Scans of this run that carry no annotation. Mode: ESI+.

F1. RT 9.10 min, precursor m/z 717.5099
msms = {153.052: 265, 227.131: 82, 282.793: 106, 425.329: 232, 433.297: 233, 439.346: 150, 447.311: 982, 448.310: 190, 449.320: 102, 461.327: 999, 462.333: 324, 475.346: 159, 489.352: 90, 565.522: 958, 565.556: 90, 566.528: 323, 573.491: 140, 587.504: 714, 588.508: 140, 588.532: 174, 601.517: 78, 717.503: 252}

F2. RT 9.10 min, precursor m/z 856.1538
msms = {171.041: 410, 283.059: 832, 313.164: 512, 360.373: 602, 405.325: 589, 439.799: 692, 456.226: 487, 488.807: 730, 531.264: 423, 547.512: 474, 578.242: 525, 584.576: 602, 627.469: 448, 637.518: 666, 682.494: 589, 725.082: 461, 799.541: 999, 830.875: 615, 853.056: 627, 853.876: 436, 854.416: 551, 854.526: 886}

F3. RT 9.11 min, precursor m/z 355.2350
msms = {254.865: 999, 315.194: 690}

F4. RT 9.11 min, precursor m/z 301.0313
msms = {150.104: 539, 150.945: 603, 161.136: 508, 163.156: 476, 174.019: 587, 209.198: 428, 216.011: 412, 217.882: 888, 217.897: 999, 218.040: 634, 258.225: 888, 259.101: 412, 262.147: 428, 262.251: 682, 283.265: 603, 284.169: 396}

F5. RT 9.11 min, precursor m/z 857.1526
msms = {241.806: 999, 256.036: 906, 283.263: 956, 304.252: 531, 329.262: 562, 370.260: 781, 437.238: 531, 468.432: 953, 489.375: 984, 510.801: 781, 516.444: 546, 533.324: 546, 543.111: 515, 556.452: 687, 573.405: 640, 594.111: 687, 661.833: 890, 685.587: 531, 733.510: 562, 740.836: 734, 796.490: 796, 855.186: 828}

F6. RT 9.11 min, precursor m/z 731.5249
msms = {181.085: 263, 195.098: 220, 211.093: 98, 239.239: 132, 255.989: 101, 447.297: 94, 453.358: 174, 461.325: 341, 475.344: 999, 475.359: 253, 476.341: 251, 489.354: 383, 489.382: 212, 490.366: 276, 503.374: 149, 537.487: 91, 538.484: 99, 551.486: 123, 551.505: 402, 589.505: 104, 693.536: 94, 731.530: 264}

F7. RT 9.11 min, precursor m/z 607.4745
msms = {169.045: 58, 185.079: 39, 283.267: 56, 353.116: 40, 441.332: 88, 463.304: 999, 464.303: 195, 477.320: 46}

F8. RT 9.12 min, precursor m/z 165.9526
msms = {149.977: 666, 150.049: 814, 151.038: 999, 153.098: 814, 155.980: 999, 159.080: 962}

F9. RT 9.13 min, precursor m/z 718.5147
msms = {153.050: 393, 308.293: 134, 309.280: 199, 425.329: 174, 433.288: 166, 439.345: 269, 447.299: 370, 447.317: 753, 448.310: 224, 461.311: 515, 461.342: 330, 462.334: 509, 475.333: 163, 476.358: 138, 551.508: 300, 559.470: 146, 565.520: 999, 565.539: 239, 566.531: 315, 587.504: 956, 588.500: 342, 588.529: 305}

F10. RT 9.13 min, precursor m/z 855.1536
msms = {269.002: 684, 282.048: 456, 283.270: 632, 312.297: 611, 355.070: 684, 356.074: 999, 357.068: 787, 365.189: 559, 491.340: 570, 500.942: 445, 563.327: 518, 648.316: 621, 671.482: 487, 734.804: 487, 784.173: 528}

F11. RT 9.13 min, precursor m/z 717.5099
msms = {153.046: 126, 153.054: 295, 425.337: 172, 433.290: 413, 439.344: 301, 447.313: 797, 448.325: 320, 453.372: 188, 461.310: 370, 461.335: 944, 462.332: 307, 475.327: 152, 475.351: 317, 545.462: 128, 565.509: 703, 565.540: 294, 566.515: 316, 566.548: 217, 573.482: 142, 587.492: 346, 587.515: 999, 588.505: 559}

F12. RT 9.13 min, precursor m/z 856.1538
msms = {223.080: 532, 225.062: 660, 281.332: 532, 333.810: 709, 336.664: 580, 356.062: 515, 387.143: 999, 405.793: 547, 453.314: 547, 469.265: 580, 548.449: 644, 552.403: 854, 593.877: 547, 596.392: 725, 614.604: 564, 628.354: 660, 636.388: 709, 685.461: 837, 704.677: 580, 854.457: 660}

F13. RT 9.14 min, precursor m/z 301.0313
msms = {173.030: 419, 173.133: 999, 184.141: 621, 185.117: 662, 190.052: 419, 217.890: 554, 218.018: 446, 233.122: 500, 245.149: 527, 262.103: 540, 262.186: 527, 262.287: 405, 263.003: 432, 282.052: 445, 283.048: 432, 286.291: 567}

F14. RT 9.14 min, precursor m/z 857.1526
msms = {209.119: 470, 253.772: 676, 264.254: 514, 266.998: 485, 297.273: 676, 356.235: 999, 357.305: 470, 363.656: 544, 396.238: 793, 399.117: 485, 403.465: 470, 406.326: 573, 513.311: 456, 568.928: 485, 589.491: 690, 601.562: 456, 615.439: 470, 626.781: 456, 641.775: 485, 697.590: 661, 800.052: 485, 839.796: 749}

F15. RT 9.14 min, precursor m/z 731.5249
msms = {181.082: 267, 195.096: 97, 348.307: 74, 453.371: 113, 461.334: 110, 467.378: 201, 468.388: 83, 475.333: 999, 475.358: 235, 476.344: 194, 476.362: 221, 477.356: 128, 489.356: 407, 489.384: 145, 490.354: 163, 503.367: 70, 551.510: 300, 559.476: 168, 560.473: 82, 573.488: 271, 574.501: 110, 731.529: 223}

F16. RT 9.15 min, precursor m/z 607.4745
msms = {282.277: 107, 463.303: 999, 464.299: 108, 592.595: 137}

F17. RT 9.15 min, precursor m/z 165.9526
msms = {164.924: 8, 165.046: 18, 165.076: 34, 165.102: 16, 165.112: 9, 165.133: 78, 165.984: 999, 166.055: 8, 166.075: 12, 166.125: 33, 166.135: 28}

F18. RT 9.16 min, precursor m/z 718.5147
msms = {153.050: 171, 239.238: 100, 425.328: 113, 439.344: 219, 447.312: 561, 448.310: 375, 461.052: 106, 461.327: 766, 462.336: 253, 463.311: 109, 463.340: 107, 475.337: 105, 478.330: 126, 491.335: 110, 551.515: 140, 565.528: 999, 566.528: 321, 566.566: 110, 587.503: 698, 587.529: 167, 588.517: 411, 704.980: 154}

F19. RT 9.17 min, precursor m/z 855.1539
msms = {268.001: 815, 585.412: 999, 829.530: 908}

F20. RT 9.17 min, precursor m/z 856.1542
msms = {398.227: 540, 399.197: 561, 411.996: 676, 523.319: 977, 549.387: 738, 607.109: 676, 777.570: 759, 854.099: 582, 854.383: 561, 854.468: 999}

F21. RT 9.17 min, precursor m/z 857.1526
msms = {301.208: 574, 323.166: 562, 357.147: 824, 520.596: 724, 574.380: 999, 608.161: 599}

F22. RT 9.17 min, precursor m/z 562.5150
msms = {281.295: 999, 282.281: 211, 282.303: 135, 283.285: 38}

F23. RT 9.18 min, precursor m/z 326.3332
msms = {215.882: 49, 215.892: 80, 243.884: 999, 244.884: 111, 245.881: 435, 246.883: 76, 285.101: 51}

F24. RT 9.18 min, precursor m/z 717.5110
msms = {153.046: 161, 153.053: 167, 425.335: 134, 426.338: 193, 433.297: 183, 439.342: 168, 447.309: 999, 448.313: 207, 461.305: 161, 461.328: 899, 462.325: 229, 462.339: 128, 463.307: 118, 475.349: 223, 551.500: 154, 565.506: 202, 565.531: 661, 566.524: 169, 566.542: 150, 587.512: 584, 588.489: 132, 588.512: 358}

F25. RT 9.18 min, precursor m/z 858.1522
msms = {291.097: 465, 327.345: 441, 329.264: 418, 363.286: 430, 387.951: 581, 398.267: 627, 443.270: 407, 451.025: 790, 471.380: 430, 498.103: 465, 499.355: 418, 538.342: 999, 539.177: 476, 557.362: 743, 561.394: 569, 575.004: 465, 603.487: 500, 631.456: 476, 678.839: 546, 689.745: 418, 815.622: 418, 856.213: 941}

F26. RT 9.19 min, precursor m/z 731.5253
msms = {181.083: 370, 195.094: 268, 209.118: 178, 295.119: 138, 461.327: 330, 467.350: 130, 473.866: 113, 475.343: 999, 476.344: 246, 477.358: 121, 489.353: 366, 489.370: 378, 491.368: 148, 503.360: 136, 503.378: 131, 518.444: 113, 545.451: 115, 551.508: 247, 552.504: 251, 553.523: 103, 573.492: 345, 587.496: 169}

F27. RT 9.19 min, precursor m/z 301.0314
msms = {173.011: 434, 173.143: 825, 175.042: 782, 179.010: 492, 182.139: 434, 187.104: 565, 213.134: 637, 217.887: 999, 223.000: 420, 232.192: 478, 245.221: 434, 261.098: 637, 273.115: 478, 274.038: 550, 282.052: 594, 286.179: 420}

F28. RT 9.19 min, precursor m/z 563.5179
msms = {281.295: 999, 282.281: 293, 282.299: 213, 283.279: 37}

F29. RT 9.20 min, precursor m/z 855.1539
msms = {250.150: 797, 283.048: 634, 337.167: 586, 342.015: 605, 343.007: 999, 357.069: 864, 529.196: 692}

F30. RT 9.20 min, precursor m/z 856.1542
msms = {268.999: 980, 284.059: 888, 461.729: 999, 485.180: 943, 559.506: 925, 583.223: 925}

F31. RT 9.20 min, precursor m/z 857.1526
msms = {155.106: 610, 290.208: 362, 307.154: 345, 565.254: 583, 579.561: 424, 631.546: 389, 638.899: 398, 664.818: 424, 685.734: 468, 692.572: 433, 692.917: 380, 855.204: 999, 855.409: 442, 855.484: 353}

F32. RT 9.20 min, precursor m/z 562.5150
msms = {281.295: 999, 282.274: 162, 282.290: 272, 282.302: 82, 283.286: 32}

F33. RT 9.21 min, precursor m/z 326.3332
msms = {215.891: 79, 243.884: 999, 244.887: 86, 245.880: 425, 284.292: 117, 284.302: 41, 285.105: 56, 285.303: 44}

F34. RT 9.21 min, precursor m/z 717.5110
msms = {153.049: 330, 153.058: 135, 309.279: 235, 309.293: 115, 425.306: 107, 425.337: 120, 433.301: 234, 439.338: 152, 447.307: 656, 448.324: 183, 461.311: 175, 461.331: 999, 475.344: 206, 523.487: 112, 565.505: 220, 565.528: 906, 566.530: 316, 573.480: 145, 573.513: 249, 587.497: 499, 588.494: 134, 588.519: 216}

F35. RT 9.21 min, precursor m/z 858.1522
msms = {309.305: 628, 317.318: 645, 331.739: 870, 360.071: 999, 447.784: 613, 591.763: 596, 612.269: 838, 740.311: 790, 856.185: 606, 856.468: 935}

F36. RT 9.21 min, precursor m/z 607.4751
msms = {169.051: 75, 282.276: 94, 283.261: 77, 327.338: 52, 327.351: 65, 353.120: 229, 463.306: 999, 464.299: 88, 464.315: 211, 550.566: 50}

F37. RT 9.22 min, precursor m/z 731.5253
msms = {181.083: 267, 195.098: 256, 392.923: 138, 447.318: 237, 454.355: 136, 461.323: 363, 461.337: 215, 462.351: 205, 475.322: 177, 475.342: 999, 477.326: 136, 489.352: 479, 489.384: 210, 490.353: 180, 551.514: 188, 552.510: 331, 565.520: 136, 573.483: 215, 573.501: 681, 574.498: 141, 575.507: 239, 579.540: 198}

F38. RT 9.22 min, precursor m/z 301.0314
msms = {151.150: 551, 163.111: 320, 181.086: 333, 217.880: 553, 218.018: 359, 218.890: 448, 219.103: 538, 234.103: 397, 257.106: 371, 259.045: 909, 259.062: 359, 274.159: 359, 281.891: 359, 282.045: 999, 282.173: 371, 282.285: 487, 283.231: 551, 284.293: 436}

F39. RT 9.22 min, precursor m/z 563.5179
msms = {281.294: 999, 282.269: 68, 282.282: 284, 282.302: 207, 310.308: 40}

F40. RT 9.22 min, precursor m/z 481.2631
msms = {250.194: 64, 273.116: 92, 285.238: 72, 295.139: 67, 313.267: 67, 315.155: 75, 323.183: 96, 325.237: 69, 327.129: 70, 336.227: 70, 360.936: 90, 401.220: 136, 415.281: 69, 430.967: 72, 432.192: 80, 439.316: 72, 441.202: 62, 441.259: 136, 443.189: 127, 443.205: 183, 443.318: 235, 481.258: 999}

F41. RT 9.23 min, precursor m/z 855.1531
msms = {343.018: 932, 357.068: 999}

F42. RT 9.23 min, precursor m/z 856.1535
msms = {855.206: 999, 855.513: 6, 855.616: 7, 856.208: 993, 856.549: 7}

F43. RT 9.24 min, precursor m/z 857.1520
msms = {717.570: 777, 855.413: 999}

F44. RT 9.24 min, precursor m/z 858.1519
msms = {321.261: 999, 856.480: 945}

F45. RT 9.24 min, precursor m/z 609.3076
msms = {209.087: 78, 255.232: 258, 282.274: 199, 282.283: 215, 283.262: 472, 283.287: 84, 284.275: 70, 310.309: 168, 327.338: 65, 349.662: 71, 353.107: 67, 353.132: 264, 441.330: 109, 449.280: 101, 463.303: 999, 463.330: 85, 464.306: 235, 464.329: 70, 563.556: 67, 592.604: 102, 593.626: 96, 609.309: 64}

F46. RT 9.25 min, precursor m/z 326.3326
msms = {215.895: 52, 243.884: 999, 244.885: 152, 245.880: 337, 246.879: 43, 246.889: 40, 247.880: 39, 284.295: 163, 285.301: 56}

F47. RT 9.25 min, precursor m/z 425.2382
msms = {301.142: 181, 309.277: 999, 310.287: 84, 311.296: 120, 315.122: 454, 315.138: 160, 317.144: 74, 324.338: 84, 353.267: 101, 365.193: 123, 367.653: 79, 383.201: 85, 385.179: 121, 386.278: 79, 387.141: 86}

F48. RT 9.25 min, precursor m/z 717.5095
msms = {153.051: 237, 167.065: 77, 367.256: 82, 425.337: 220, 433.301: 124, 435.299: 79, 439.342: 210, 447.285: 180, 447.314: 613, 448.319: 81, 461.326: 999, 462.311: 86, 462.333: 235, 463.339: 98, 475.345: 136, 565.513: 522, 565.536: 159, 566.521: 149, 567.526: 79, 587.508: 902, 589.528: 77, 680.325: 94}

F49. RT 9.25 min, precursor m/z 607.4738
msms = {282.285: 999, 310.305: 671, 327.340: 956, 463.298: 945}

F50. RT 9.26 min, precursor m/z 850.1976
msms = {207.033: 87, 221.092: 61, 223.064: 129, 224.064: 34, 267.000: 497, 267.995: 44, 268.005: 42, 269.006: 46, 281.053: 464, 282.053: 111, 326.965: 54, 341.019: 522, 342.016: 93, 342.032: 83, 343.023: 104, 355.070: 999, 356.064: 158, 356.082: 175, 357.064: 76, 357.081: 38, 429.092: 31}

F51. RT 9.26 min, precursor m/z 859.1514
msms = {181.087: 714, 213.811: 624, 255.785: 696, 256.259: 928, 330.963: 749, 366.226: 696, 385.182: 696, 488.341: 714, 523.183: 749, 556.295: 678, 610.313: 696, 645.493: 875, 659.514: 607, 702.650: 535, 703.114: 589, 718.563: 553, 826.672: 714, 857.219: 999, 857.285: 553}

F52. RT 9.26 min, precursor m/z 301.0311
msms = {189.161: 411, 192.076: 657, 217.888: 753, 217.983: 438, 220.956: 438, 235.262: 917, 259.219: 588, 263.175: 452, 263.211: 711, 269.199: 383, 282.141: 671, 282.273: 794, 283.180: 657, 283.266: 999, 284.994: 370}

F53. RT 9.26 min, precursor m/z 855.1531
msms = {343.009: 999}

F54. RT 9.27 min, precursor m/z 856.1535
msms = {854.487: 999}

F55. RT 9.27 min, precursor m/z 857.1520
msms = {855.203: 999}

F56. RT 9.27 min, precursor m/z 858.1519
msms = {856.419: 999}

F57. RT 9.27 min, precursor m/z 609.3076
msms = {207.040: 166, 209.082: 116, 255.230: 439, 275.153: 108, 282.280: 903, 283.268: 999, 310.303: 137, 310.314: 284, 327.338: 482, 353.127: 305, 425.161: 99, 448.325: 151, 463.299: 409, 463.315: 396, 464.318: 313, 477.341: 164, 493.300: 106, 550.541: 124, 571.534: 135, 580.363: 145, 592.569: 168, 592.617: 275}

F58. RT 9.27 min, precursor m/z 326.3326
msms = {215.886: 53, 243.884: 999, 244.887: 107, 245.881: 392, 246.883: 56, 284.296: 402, 285.303: 79}

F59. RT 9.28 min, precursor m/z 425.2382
msms = {157.021: 95, 167.064: 65, 219.985: 60, 222.130: 76, 235.205: 94, 239.150: 60, 301.137: 174, 307.252: 65, 309.271: 433, 309.283: 999, 310.278: 114, 311.288: 61, 311.303: 75, 315.118: 57, 315.131: 118, 324.331: 56, 353.270: 154, 357.143: 69, 365.191: 145, 368.349: 61, 385.183: 63, 409.189: 65}

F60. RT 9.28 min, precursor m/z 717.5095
msms = {153.048: 166, 181.089: 140, 309.281: 192, 425.328: 163, 426.326: 149, 439.354: 313, 447.301: 293, 447.319: 523, 461.323: 999, 461.341: 344, 462.334: 122, 475.329: 131, 475.346: 187, 489.376: 129, 565.498: 131, 565.523: 843, 566.537: 287, 567.527: 119, 573.493: 217, 587.505: 819, 588.507: 459, 592.560: 110}

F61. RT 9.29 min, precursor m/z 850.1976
msms = {207.034: 61, 221.086: 33, 223.061: 134, 266.995: 307, 267.008: 197, 267.994: 67, 268.005: 35, 269.000: 30, 281.051: 471, 282.056: 86, 283.053: 40, 341.019: 579, 342.019: 151, 343.018: 87, 355.070: 999, 356.071: 319, 357.069: 92, 416.036: 42, 429.098: 40}

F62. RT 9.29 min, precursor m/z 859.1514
msms = {207.035: 999, 293.132: 435, 364.004: 424, 403.222: 619, 463.359: 587, 528.900: 424, 665.980: 782, 683.388: 554, 689.201: 424, 689.538: 478, 719.525: 435, 777.225: 424, 842.818: 500, 857.242: 597, 857.336: 435, 857.420: 858}

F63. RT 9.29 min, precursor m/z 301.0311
msms = {159.976: 216, 173.132: 179, 190.092: 276, 212.241: 246, 214.079: 224, 218.021: 261, 220.999: 336, 232.108: 209, 245.196: 589, 255.133: 239, 258.915: 298, 260.252: 514, 260.918: 350, 263.091: 291, 268.981: 298, 276.246: 186, 282.062: 336, 283.042: 425, 283.292: 999, 285.056: 268, 285.178: 186, 286.185: 186}

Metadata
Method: UPLC-QTOF DDA MS/MS, 1 uL injection
Run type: blank
Dataset: Zostera 171106 CDWpeak 150-1200mz
MassIVE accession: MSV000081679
